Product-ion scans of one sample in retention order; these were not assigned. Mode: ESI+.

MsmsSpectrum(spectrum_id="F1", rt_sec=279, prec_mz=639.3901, peaks=[(639.383, 100), (637.405, 8), (636.905, 11), (636.377, 4), (628.895, 2), (291.232, 4), (265.164, 2), (247.205, 3), (243.154, 2), (221.138, 5), (210.115, 2), (209.115, 2), (199.124, 4), (177.111, 8), (166.091, 1), (165.090, 2), (155.098, 3), (133.083, 11), (127.145, 2), (121.061, 1), (89.056, 6), (87.040, 2)])

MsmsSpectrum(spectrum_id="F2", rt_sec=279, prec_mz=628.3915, peaks=[(628.391, 27), (625.854, 17), (625.355, 34), (495.257, 23), (451.228, 24), (355.230, 19), (333.217, 23), (311.202, 17), (303.230, 23), (292.233, 17), (291.231, 49), (254.143, 22), (232.131, 17), (221.135, 18), (210.116, 35), (188.105, 23), (177.111, 42), (166.090, 24), (144.075, 38), (133.084, 100), (89.056, 75), (85.097, 20)])

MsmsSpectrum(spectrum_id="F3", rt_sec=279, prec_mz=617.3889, peaks=[(615.882, 11), (615.394, 40), (614.892, 53), (614.363, 33), (606.384, 15), (558.014, 12), (540.005, 21), (321.244, 18), (291.232, 28), (265.167, 15), (247.207, 25), (243.153, 18), (221.138, 38), (209.117, 18), (199.124, 20), (177.112, 55), (165.089, 14), (155.098, 23), (133.084, 100), (124.079, 13), (121.062, 15), (89.056, 33)])

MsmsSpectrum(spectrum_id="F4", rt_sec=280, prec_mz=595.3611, peaks=[(595.356, 100), (593.380, 5), (592.871, 5), (592.347, 3), (291.232, 3), (265.165, 1), (247.205, 2), (243.150, 2), (221.139, 5), (210.118, 2), (199.123, 3), (177.111, 10), (166.088, 1), (165.089, 3), (155.098, 3), (146.092, 2), (144.076, 1), (133.083, 12), (121.060, 3), (89.056, 5), (87.040, 2), (85.098, 2)])

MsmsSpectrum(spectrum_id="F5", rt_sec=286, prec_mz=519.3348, peaks=[(519.333, 33), (517.371, 100)])

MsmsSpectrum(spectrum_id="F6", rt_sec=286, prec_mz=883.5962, peaks=[(883.596, 100), (881.625, 1), (881.573, 1), (880.650, 1), (879.641, 3)])

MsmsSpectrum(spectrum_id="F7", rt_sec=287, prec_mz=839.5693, peaks=[(839.570, 100), (837.551, 1), (836.621, 1), (835.620, 2), (177.111, 1), (89.058, 1)])

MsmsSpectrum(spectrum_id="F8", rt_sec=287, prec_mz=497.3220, peaks=[(497.321, 100), (495.385, 4), (495.317, 2), (494.805, 3), (494.311, 4), (486.330, 2), (327.201, 3), (309.190, 1), (257.250, 1), (221.139, 3), (213.223, 1), (199.123, 2), (177.111, 8), (155.098, 3), (133.084, 15), (124.079, 1), (113.130, 1), (99.113, 3), (89.055, 7), (87.037, 1), (85.098, 3), (80.050, 1)])

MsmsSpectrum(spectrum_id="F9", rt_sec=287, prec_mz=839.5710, peaks=[(839.570, 100), (837.561, 1), (836.620, 1), (835.613, 2)])

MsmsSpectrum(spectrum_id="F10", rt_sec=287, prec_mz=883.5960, peaks=[(883.596, 100), (880.646, 1), (879.644, 2), (133.086, 1)])

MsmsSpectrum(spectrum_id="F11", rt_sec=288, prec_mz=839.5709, peaks=[(839.570, 100), (836.622, 1), (835.614, 2)])

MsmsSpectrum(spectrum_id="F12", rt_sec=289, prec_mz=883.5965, peaks=[(883.597, 100), (880.646, 1), (879.641, 3), (177.108, 1)])

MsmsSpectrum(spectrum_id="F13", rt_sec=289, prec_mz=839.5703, peaks=[(839.570, 100), (836.620, 1), (835.618, 2)])

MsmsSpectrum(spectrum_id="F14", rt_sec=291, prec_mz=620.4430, peaks=[(620.443, 100), (540.006, 2)])

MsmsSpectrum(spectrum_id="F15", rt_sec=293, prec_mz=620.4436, peaks=[(620.443, 34), (619.440, 100)])

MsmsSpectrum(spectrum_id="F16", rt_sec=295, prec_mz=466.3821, peaks=[(466.384, 33), (315.292, 8), (284.178, 10), (283.175, 73), (271.263, 10), (239.149, 9), (227.236, 5), (221.138, 9), (195.121, 8), (183.210, 6), (178.116, 6), (177.111, 50), (134.087, 11), (133.083, 100), (127.145, 14), (113.129, 17), (111.113, 7), (99.113, 10), (90.058, 4), (89.056, 75), (85.097, 20)])

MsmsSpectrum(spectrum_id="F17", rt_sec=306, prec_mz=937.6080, peaks=[(937.607, 100), (935.589, 2), (935.496, 1), (935.178, 1), (934.652, 2), (934.603, 1), (934.567, 1), (934.524, 1), (933.656, 4), (933.589, 1), (916.599, 1), (839.559, 1), (738.972, 1), (451.240, 1), (423.327, 1), (363.270, 1), (353.203, 1), (293.211, 1), (282.254, 3), (281.249, 1)])

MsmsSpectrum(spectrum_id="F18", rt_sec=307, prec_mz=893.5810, peaks=[(893.581, 100), (891.624, 1), (891.544, 3), (891.420, 1), (890.642, 1), (890.561, 1), (890.478, 1), (889.621, 1), (889.548, 2), (857.527, 1), (795.545, 1), (694.923, 1), (639.375, 1), (487.350, 1), (451.242, 1), (427.209, 1), (405.235, 1), (397.339, 1), (325.271, 1), (309.201, 1), (282.251, 1), (178.115, 1)])

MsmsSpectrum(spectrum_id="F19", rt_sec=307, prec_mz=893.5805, peaks=[(893.580, 100), (891.592, 2), (891.541, 2), (891.432, 1), (890.629, 1), (890.581, 2), (889.624, 1), (889.564, 2), (889.523, 1), (694.422, 1), (639.363, 1), (577.430, 1), (451.264, 1), (429.377, 1), (421.265, 1), (325.272, 1), (282.246, 1), (281.248, 1)])

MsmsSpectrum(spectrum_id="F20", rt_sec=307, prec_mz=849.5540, peaks=[(849.553, 100), (847.529, 1), (846.720, 1), (846.610, 2), (846.524, 1), (845.601, 1), (845.519, 1), (801.503, 1), (589.479, 1), (282.256, 1), (281.246, 1), (209.116, 1), (177.114, 1)])

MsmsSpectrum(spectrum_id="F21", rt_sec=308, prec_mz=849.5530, peaks=[(849.554, 100), (847.581, 1), (847.484, 1), (847.191, 1), (846.609, 1), (846.561, 1), (846.498, 1), (845.613, 1), (845.580, 1), (845.520, 1), (828.561, 1), (751.506, 1), (510.322, 1), (282.250, 1), (281.250, 1), (177.113, 1)])

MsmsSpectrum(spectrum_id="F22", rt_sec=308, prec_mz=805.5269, peaks=[(805.527, 100), (803.988, 1), (803.519, 3), (803.450, 1), (802.526, 1), (802.471, 1), (801.568, 2), (801.467, 1), (735.530, 1), (669.362, 1), (551.303, 1), (540.340, 1), (492.325, 1), (459.244, 1), (369.321, 1), (353.215, 1), (337.105, 1), (282.250, 1), (281.250, 1), (184.073, 2), (133.083, 1), (89.055, 1)])

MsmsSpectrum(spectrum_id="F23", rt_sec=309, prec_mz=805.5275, peaks=[(805.528, 100), (803.549, 2), (803.479, 3), (802.613, 1), (802.562, 2), (802.497, 1), (802.440, 1), (801.630, 1), (801.569, 1), (801.517, 2), (801.431, 1), (736.465, 1), (628.913, 1), (495.270, 1), (465.321, 1), (409.328, 1), (351.241, 1), (337.103, 1), (282.257, 1), (281.250, 1), (184.076, 1), (141.087, 1)])

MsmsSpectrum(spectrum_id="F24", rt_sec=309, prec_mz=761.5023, peaks=[(761.502, 100), (759.896, 1), (759.473, 3), (758.554, 1), (758.461, 1), (758.397, 1), (757.565, 1), (483.229, 1), (464.309, 1), (451.262, 1), (449.327, 1), (352.240, 1), (325.266, 1), (309.279, 1), (299.264, 1), (289.154, 1), (283.257, 1), (282.250, 1), (281.105, 1), (149.055, 1), (133.092, 1), (89.062, 1)])

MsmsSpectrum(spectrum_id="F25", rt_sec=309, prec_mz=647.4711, peaks=[(647.469, 100), (645.445, 4), (645.401, 5), (644.445, 3), (643.421, 1), (629.474, 1), (563.424, 1), (503.780, 1), (439.356, 1), (419.270, 1), (387.251, 1), (338.111, 1), (337.242, 1), (337.103, 4), (284.269, 1), (281.250, 1), (280.166, 1), (269.254, 1), (203.125, 1), (189.091, 1), (183.081, 1), (81.067, 1)])

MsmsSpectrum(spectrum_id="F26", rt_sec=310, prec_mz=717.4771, peaks=[(717.475, 100), (715.682, 1), (715.559, 1), (715.453, 4), (715.057, 1), (714.475, 1), (714.138, 1), (713.842, 1), (713.507, 1), (699.522, 1), (685.436, 1), (648.505, 1), (463.258, 1), (327.204, 1), (310.283, 1), (309.296, 1), (309.196, 1), (269.249, 1), (254.145, 1), (175.132, 1), (151.144, 1), (133.079, 1)])

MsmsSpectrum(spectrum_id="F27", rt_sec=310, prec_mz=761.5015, peaks=[(761.504, 100), (759.945, 1), (759.558, 3), (759.471, 7), (759.390, 3), (758.569, 3), (758.513, 3), (757.506, 2), (757.469, 2), (730.441, 2), (588.364, 2), (447.293, 2), (445.224, 1), (381.262, 1), (343.328, 2), (337.113, 2), (292.165, 1), (284.167, 1), (221.140, 2), (167.989, 2), (133.083, 2), (89.056, 2)])

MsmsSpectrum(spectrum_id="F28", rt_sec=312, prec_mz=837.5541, peaks=[(837.553, 100), (835.566, 5), (835.527, 4), (835.451, 1), (834.560, 6), (834.018, 1), (833.558, 8), (833.499, 2), (817.555, 1), (707.435, 1), (573.409, 1), (496.349, 1), (491.326, 1), (480.360, 1), (472.225, 1), (471.222, 1), (465.329, 2), (365.141, 1), (338.113, 1), (269.249, 2), (184.076, 1), (177.112, 1)])

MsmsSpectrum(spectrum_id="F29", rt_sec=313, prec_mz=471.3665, peaks=[(471.365, 100), (469.324, 5), (455.380, 1), (455.327, 2), (454.359, 1), (453.341, 5), (452.381, 1), (437.349, 1), (423.321, 1), (409.313, 1), (391.281, 1), (383.332, 1), (363.171, 1), (219.175, 1), (219.138, 1), (195.123, 1), (189.114, 1), (184.992, 1), (149.090, 1), (137.130, 1), (133.088, 1), (99.077, 1)])

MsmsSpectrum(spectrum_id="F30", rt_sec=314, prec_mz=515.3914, peaks=[(515.391, 100), (513.357, 10), (512.368, 1), (512.317, 1), (497.380, 1), (461.426, 1), (456.317, 1), (455.310, 1), (455.246, 1), (435.372, 1), (411.282, 2), (398.281, 1), (397.271, 1), (369.304, 1), (365.205, 1), (284.275, 1), (281.251, 1), (277.157, 1), (263.237, 1), (207.096, 1), (165.087, 1), (163.070, 1)])

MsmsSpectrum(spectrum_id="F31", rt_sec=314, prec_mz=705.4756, peaks=[(705.475, 100), (703.463, 8), (702.936, 2), (702.460, 7), (702.390, 1), (701.937, 2), (701.810, 1), (701.497, 2), (701.455, 3), (545.339, 1), (493.353, 1), (410.244, 1), (387.296, 1), (365.133, 4), (319.235, 1), (312.187, 1), (308.157, 1), (298.289, 1), (217.100, 1), (184.070, 1), (133.085, 1), (87.038, 1)])

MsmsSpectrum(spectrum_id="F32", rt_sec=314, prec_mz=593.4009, peaks=[(593.402, 77), (591.428, 9), (591.394, 7), (590.420, 5), (429.376, 8), (413.364, 4), (412.366, 30), (411.362, 100), (393.350, 7)])

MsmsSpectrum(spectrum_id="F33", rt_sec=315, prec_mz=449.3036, peaks=[(449.303, 100), (447.386, 5), (447.302, 10), (447.254, 5), (446.379, 6), (431.361, 3), (429.337, 3), (419.357, 3), (370.299, 9), (369.338, 4), (369.297, 58), (303.218, 3), (239.149, 8), (159.113, 3), (142.166, 2), (133.083, 6), (125.094, 3), (89.052, 3)])

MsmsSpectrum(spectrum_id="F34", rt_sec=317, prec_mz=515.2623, peaks=[(515.262, 100), (513.356, 19), (513.280, 2), (512.370, 5), (512.322, 1), (481.337, 1), (477.340, 3), (455.313, 10), (439.288, 1), (435.354, 1), (435.303, 2), (398.279, 3), (397.271, 13), (395.322, 1), (371.262, 2), (367.247, 1), (367.177, 1), (281.250, 2), (259.128, 3), (239.150, 3), (185.136, 1), (158.114, 1)])

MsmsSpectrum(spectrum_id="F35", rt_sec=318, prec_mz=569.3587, peaks=[(569.359, 100), (567.440, 12), (567.386, 9), (567.325, 3), (566.886, 4), (566.360, 2), (558.372, 3), (506.332, 2), (371.223, 4), (353.217, 1), (285.274, 6), (284.267, 4), (283.265, 12), (283.233, 2), (273.185, 1), (264.139, 1), (215.143, 2), (177.111, 4), (133.083, 7), (117.098, 1), (99.073, 2), (89.056, 7)])

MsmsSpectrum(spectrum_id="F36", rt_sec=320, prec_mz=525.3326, peaks=[(525.332, 100), (523.606, 2), (523.364, 5), (523.315, 4), (522.859, 2), (522.596, 4), (522.323, 3), (483.348, 2), (447.343, 2), (419.224, 2), (329.321, 2), (328.213, 1), (297.130, 2), (284.264, 3), (283.262, 15), (221.032, 1), (198.103, 1), (188.103, 1), (180.993, 2), (161.135, 1), (133.083, 4), (131.078, 1)])

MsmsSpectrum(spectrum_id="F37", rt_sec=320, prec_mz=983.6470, peaks=[(983.647, 100), (981.705, 1), (981.621, 1), (981.100, 1), (980.697, 2), (980.615, 2), (979.693, 4), (979.622, 2), (962.670, 1), (601.312, 2), (515.256, 1), (413.312, 1), (284.266, 1), (283.262, 4), (133.079, 1)])

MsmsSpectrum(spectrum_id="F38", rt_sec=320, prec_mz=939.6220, peaks=[(939.621, 100), (938.112, 1), (937.600, 2), (937.097, 2), (936.663, 1), (936.585, 2), (935.673, 2), (935.595, 1), (602.317, 1), (601.313, 4), (515.260, 1), (413.326, 1), (284.268, 1), (283.263, 3), (133.083, 1)])

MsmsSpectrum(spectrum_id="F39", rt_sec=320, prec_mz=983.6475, peaks=[(983.647, 100), (981.669, 2), (980.715, 1), (980.663, 1), (980.605, 1), (979.697, 4), (979.625, 1), (979.572, 1), (736.443, 1), (638.925, 1), (615.423, 1), (601.318, 2), (560.278, 1), (559.293, 2), (523.392, 1), (516.264, 1), (515.268, 1), (284.265, 1), (283.261, 3), (191.101, 1), (175.097, 1), (89.055, 1)])

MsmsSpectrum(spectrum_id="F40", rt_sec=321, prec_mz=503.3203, peaks=[(503.319, 69), (501.375, 100), (283.265, 8)])

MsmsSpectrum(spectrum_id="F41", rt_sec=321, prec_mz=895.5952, peaks=[(895.595, 100), (894.070, 1), (893.566, 3), (893.065, 4), (892.642, 1), (892.566, 5), (891.641, 3), (891.574, 1), (284.268, 1), (283.262, 1)])

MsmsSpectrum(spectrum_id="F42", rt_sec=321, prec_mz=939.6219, peaks=[(939.623, 100), (937.619, 3), (937.194, 1), (936.678, 1), (936.606, 1), (935.663, 3), (935.594, 1), (920.640, 1), (918.634, 1), (871.060, 1), (602.316, 1), (601.308, 2), (515.261, 1), (497.365, 1), (457.365, 1), (443.351, 1), (285.267, 1), (284.264, 2), (283.263, 1)])

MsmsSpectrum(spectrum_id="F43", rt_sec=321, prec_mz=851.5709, peaks=[(851.569, 100), (850.043, 5), (849.540, 13), (849.039, 21), (848.623, 1), (848.541, 26), (847.568, 2), (284.265, 1), (283.261, 2)])

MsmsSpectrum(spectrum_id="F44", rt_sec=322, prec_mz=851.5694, peaks=[(851.570, 100), (850.042, 3), (849.542, 7), (849.038, 13), (848.539, 15), (847.615, 2), (847.558, 1), (284.266, 1), (283.262, 1)])

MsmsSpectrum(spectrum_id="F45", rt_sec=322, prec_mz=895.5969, peaks=[(895.595, 100), (894.059, 1), (894.025, 1), (893.655, 1), (893.566, 4), (893.064, 1), (892.651, 1), (892.569, 3), (891.641, 1), (891.578, 1), (559.287, 1), (415.279, 1), (284.264, 1), (283.262, 1), (133.091, 1)])

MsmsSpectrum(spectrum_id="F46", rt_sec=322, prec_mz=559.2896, peaks=[(559.288, 100), (557.371, 7), (556.394, 6), (549.857, 2), (543.002, 2), (479.391, 3), (439.346, 1), (377.228, 2), (319.684, 1), (312.271, 2), (309.278, 8), (285.250, 1), (279.241, 1), (261.146, 2), (233.173, 2), (210.118, 3), (188.106, 2), (177.109, 4), (146.109, 3), (133.085, 5), (108.084, 3), (89.055, 4)])

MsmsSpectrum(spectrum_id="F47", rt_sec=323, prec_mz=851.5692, peaks=[(851.569, 100), (850.040, 2), (849.553, 5), (849.256, 1), (849.038, 9), (848.622, 1), (848.538, 7), (847.611, 4), (831.522, 1), (769.637, 1), (393.205, 1), (284.266, 2), (283.263, 1), (225.154, 1)])

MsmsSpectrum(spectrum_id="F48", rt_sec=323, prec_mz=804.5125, peaks=[(804.514, 100), (802.843, 2), (802.577, 15), (802.037, 9), (801.568, 4), (801.502, 4), (800.602, 2), (786.571, 2), (785.560, 3), (481.315, 2), (477.330, 2), (415.344, 2), (365.133, 2), (357.343, 2), (347.251, 2), (284.267, 8), (283.264, 34), (178.117, 2), (177.112, 3), (166.090, 3), (133.083, 5), (89.055, 3)])

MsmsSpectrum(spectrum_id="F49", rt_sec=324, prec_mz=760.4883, peaks=[(760.487, 100), (758.562, 8), (758.507, 7), (758.013, 8), (757.580, 1), (757.527, 1), (757.481, 2), (741.530, 2), (337.110, 1), (313.319, 1), (284.266, 3), (283.265, 16), (225.258, 1), (221.141, 1), (210.115, 1), (177.111, 3), (175.130, 1), (166.089, 2), (144.072, 1), (133.083, 3), (124.080, 1), (89.054, 2)])

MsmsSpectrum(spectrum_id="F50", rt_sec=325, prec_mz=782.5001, peaks=[(782.498, 70), (780.549, 49), (780.435, 5), (779.548, 100), (283.263, 11)])

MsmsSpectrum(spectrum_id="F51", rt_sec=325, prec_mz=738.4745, peaks=[(738.473, 100), (736.521, 32), (736.402, 4), (735.995, 12), (735.521, 59), (735.393, 6), (283.261, 4), (133.085, 3)])

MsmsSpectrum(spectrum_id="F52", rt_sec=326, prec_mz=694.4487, peaks=[(694.448, 100), (692.494, 9), (692.370, 4), (691.969, 9), (691.500, 15), (691.437, 3), (691.364, 12), (683.967, 1), (683.453, 1), (571.827, 1), (313.309, 1), (283.265, 3), (221.138, 1), (219.117, 1), (177.112, 2), (133.085, 3), (117.088, 1), (95.083, 1), (89.054, 2), (87.041, 1)])

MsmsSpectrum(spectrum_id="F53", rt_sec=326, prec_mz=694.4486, peaks=[(694.449, 100), (692.494, 15), (692.373, 8), (691.970, 13), (691.497, 27), (691.368, 15), (683.957, 1), (683.454, 2), (283.265, 3), (221.141, 1), (188.103, 2), (177.111, 1), (133.083, 3), (89.056, 1)])

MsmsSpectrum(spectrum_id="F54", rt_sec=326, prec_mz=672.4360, peaks=[(672.436, 100), (670.503, 2), (670.456, 4), (670.351, 1), (669.959, 5), (669.520, 1), (661.944, 1), (661.449, 1), (633.600, 1), (590.431, 1), (589.428, 3), (313.314, 1), (284.269, 1), (283.264, 3), (232.131, 1), (210.114, 1), (199.126, 1), (188.102, 1), (177.111, 3), (133.084, 4), (117.088, 1), (89.056, 4)])

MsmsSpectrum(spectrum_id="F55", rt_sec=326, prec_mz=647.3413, peaks=[(647.341, 100), (645.443, 3), (644.592, 1), (644.384, 1), (643.900, 1), (643.857, 1), (639.928, 1), (639.436, 1), (568.462, 1), (567.448, 1), (528.391, 1), (527.394, 3), (345.206, 1), (337.107, 2), (276.163, 1), (254.141, 1), (239.086, 1), (210.116, 1), (177.111, 2), (155.095, 1), (133.082, 1), (89.056, 1)])

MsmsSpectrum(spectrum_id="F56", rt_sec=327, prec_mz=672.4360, peaks=[(672.434, 100), (670.455, 7), (669.956, 9), (669.508, 3), (669.453, 1), (661.939, 1), (661.435, 1), (651.608, 1), (639.932, 1), (590.431, 3), (589.427, 9), (283.262, 1), (232.127, 1), (221.137, 1), (199.125, 1), (188.102, 1), (177.110, 3), (175.095, 2), (166.089, 1), (133.084, 4), (89.056, 4), (87.040, 1)])

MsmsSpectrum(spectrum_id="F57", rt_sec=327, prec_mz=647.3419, peaks=[(647.342, 100), (645.431, 2), (645.305, 1), (644.449, 1), (644.390, 1), (639.425, 2), (567.446, 1), (528.404, 1), (527.389, 4), (374.275, 1), (351.203, 1), (337.102, 2), (232.129, 1), (210.117, 1), (188.102, 1), (177.113, 3), (166.087, 1), (144.077, 1), (133.083, 2), (89.057, 2), (87.040, 1), (85.096, 1)])

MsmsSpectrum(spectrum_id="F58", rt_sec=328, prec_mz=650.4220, peaks=[(650.421, 100), (648.472, 17), (648.344, 37), (647.944, 8), (647.472, 43), (647.341, 84), (337.104, 5)])

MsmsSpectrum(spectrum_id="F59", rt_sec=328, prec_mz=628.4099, peaks=[(628.408, 100), (626.487, 1), (626.435, 4), (625.932, 6), (625.485, 2), (625.414, 1), (617.418, 1), (547.407, 1), (546.407, 8), (545.403, 19), (283.261, 1), (276.159, 1), (265.162, 1), (221.138, 2), (177.112, 3), (144.074, 1), (133.084, 4), (117.089, 1), (89.056, 3)])

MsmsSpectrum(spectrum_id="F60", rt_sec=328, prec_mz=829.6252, peaks=[(829.617, 12), (827.576, 8), (827.521, 6), (827.485, 6), (826.587, 7), (347.281, 6), (309.277, 10), (289.235, 24), (233.172, 9), (232.195, 5), (231.195, 31), (175.132, 7), (174.157, 11), (173.152, 100), (117.089, 17), (116.111, 6), (115.108, 57)])

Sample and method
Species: Homo sapiens
MS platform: maXis
Run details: clinical group: healthy; material: skin
Data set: DrugMetabolism
